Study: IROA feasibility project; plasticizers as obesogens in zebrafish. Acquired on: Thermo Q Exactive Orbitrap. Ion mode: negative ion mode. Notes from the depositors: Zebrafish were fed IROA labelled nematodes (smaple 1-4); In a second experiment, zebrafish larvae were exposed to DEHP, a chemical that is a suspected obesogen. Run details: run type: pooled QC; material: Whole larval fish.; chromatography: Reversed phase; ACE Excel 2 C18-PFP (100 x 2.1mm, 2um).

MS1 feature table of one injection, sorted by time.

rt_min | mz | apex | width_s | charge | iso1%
0.67 | 128.892 | 1.6e5 | 1 | - | -
0.67 | 632.524 | 1.4e5 | 2 | - | -
0.67 | 514.613 | 1.4e5 | 3 | - | -
0.67 | 822.423 | 1.3e5 | 2 | - | -
0.67 | 686.539 | 1.3e5 | 2 | - | -
0.67 | 556.597 | 1.3e5 | 2 | - | -
0.67 | 458.698 | 1.2e5 | 2 | - | -
0.67 | 498.637 | 1.2e5 | 3 | - | -
0.67 | 566.625 | 1.1e5 | 2 | - | -
0.67 | 390.710 | 1.1e5 | 2 | - | -
0.67 | 688.530 | 1.1e5 | 2 | - | -
0.67 | 626.580 | 1.1e5 | 1 | - | -
0.67 | 652.583 | 9.1e4 | 1 | - | -
0.68 | 584.594 | 5.2e5 | 2 | - | -
0.68 | 502.630 | 4.9e5 | 2 | - | -
0.68 | 558.595 | 4.9e5 | 1 | - | -
0.68 | 412.719 | 4.8e5 | 3 | - | -
0.68 | 828.370 | 4.7e5 | 1 | - | -
0.68 | 446.669 | 4.5e5 | 2 | - | -
0.68 | 588.589 | 4.4e5 | 2 | - | -
0.68 | 812.394 | 4.4e5 | 2 | - | -
0.68 | 500.634 | 4.3e5 | 2 | - | -
0.68 | 808.397 | 3.7e5 | 2 | - | -
0.68 | 504.628 | 3.7e5 | 2 | - | -
0.68 | 388.711 | 3.7e5 | 2 | - | -
0.68 | 564.584 | 3.2e5 | 2 | - | -
0.68 | 440.678 | 3.1e5 | 2 | - | -
0.68 | 694.475 | 2.7e5 | 2 | - | -
0.68 | 414.714 | 2.6e5 | 2 | - | -
0.68 | 814.393 | 2.5e5 | 1 | - | -
0.68 | 332.751 | 2.3e5 | 2 | - | -
0.68 | 638.516 | 2.1e5 | 2 | - | -
0.68 | 448.667 | 1.9e5 | 2 | - | -
0.68 | 626.533 | 1.4e5 | 1 | - | -
0.68 | 655.516 | 1.3e5 | 1 | - | -
0.68 | 574.614 | 1.3e5 | 2 | - | -
0.68 | 752.435 | 1.2e5 | 3 | - | -
0.68 | 532.627 | 1.1e5 | 2 | - | -
0.68 | 642.511 | 1.1e5 | 1 | - | -
0.68 | 142.915 | 1.1e5 | 2 | - | -
0.68 | 598.572 | 1.0e5 | 2 | - | -
0.68 | 798.411 | 1.0e5 | 3 | - | -
0.68 | 114.894 | 7.3e4 | 2 | - | -
0.68 | 586.593 | 5.3e5 | 2 | - | -
0.68 | 562.586 | 5.2e5 | 2 | - | -
0.68 | 810.397 | 5.2e5 | 2 | - | -
0.68 | 826.372 | 4.7e5 | 2 | - | -
0.68 | 274.792 | 4.3e5 | 2 | - | -
0.68 | 404.687 | 4.1e5 | 2 | - | -
0.68 | 828.361 | 3.9e5 | 1 | - | -
0.68 | 382.722 | 3.2e5 | 2 | - | -
0.68 | 842.335 | 2.9e5 | 2 | - | -
0.68 | 290.766 | 2.8e5 | 2 | - | -
0.68 | 532.581 | 2.6e5 | 2 | - | -
0.68 | 522.597 | 2.6e5 | 2 | - | -
0.68 | 464.641 | 2.4e5 | 2 | - | -
0.68 | 692.477 | 2.3e5 | 2 | 1 | 59
0.68 | 710.447 | 2.3e5 | 2 | - | -
0.68 | 708.455 | 2.2e5 | 1 | - | -
0.68 | 794.422 | 2.0e5 | 2 | - | -
0.68 | 582.555 | 2.0e5 | 2 | - | -
0.68 | 348.724 | 1.9e5 | 2 | - | -
0.68 | 546.608 | 1.9e5 | 2 | - | -
0.68 | 673.482 | 1.7e5 | 1 | - | -
0.68 | 480.614 | 1.7e5 | 2 | - | -
0.68 | 406.683 | 1.6e5 | 2 | - | -
0.68 | 430.690 | 1.5e5 | 3 | - | -
0.68 | 672.488 | 1.4e5 | 1 | - | -
0.68 | 663.499 | 1.4e5 | 2 | - | -
0.68 | 474.669 | 1.4e5 | 2 | - | -
0.68 | 677.499 | 1.3e5 | 1 | - | -
0.68 | 566.580 | 1.3e5 | 2 | - | -
0.68 | 681.470 | 1.3e5 | 1 | - | -
0.68 | 622.544 | 1.3e5 | 1 | - | -
0.68 | 524.599 | 1.1e5 | 1 | - | -
0.68 | 607.543 | 1.0e5 | 1 | - | -
0.68 | 670.552 | 9.5e4 | 2 | - | -
0.68 | 790.426 | 9.4e4 | 1 | - | -
0.68 | 508.620 | 7.8e4 | 1 | - | -
0.68 | 661.521 | 7.2e4 | 2 | - | -
0.68 | 358.708 | 5.7e5 | 2 | - | -
0.68 | 346.728 | 5.7e5 | 2 | - | -
0.68 | 520.605 | 5.6e5 | 2 | - | -
0.68 | 476.622 | 5.5e5 | 2 | - | -
0.68 | 602.568 | 5.5e5 | 2 | - | -
0.68 | 590.541 | 5.0e5 | 2 | - | -
0.68 | 474.625 | 4.8e5 | 2 | - | -
0.68 | 472.674 | 4.5e5 | 2 | - | -
0.68 | 516.611 | 4.4e5 | 2 | - | -
0.68 | 418.664 | 4.4e5 | 2 | - | -
0.68 | 478.617 | 4.3e5 | 2 | - | -
0.68 | 416.665 | 4.2e5 | 2 | - | -
0.68 | 170.855 | 4.1e5 | 2 | - | -
0.68 | 596.530 | 4.0e5 | 2 | - | -
0.68 | 156.878 | 3.8e5 | 2 | - | -
0.68 | 824.365 | 3.6e5 | 2 | - | -
0.68 | 634.520 | 3.5e5 | 2 | 1 | 45
0.68 | 526.639 | 3.3e5 | 2 | - | -
0.68 | 466.684 | 3.2e5 | 2 | - | -
0.68 | 618.544 | 3.1e5 | 2 | 1 | 37
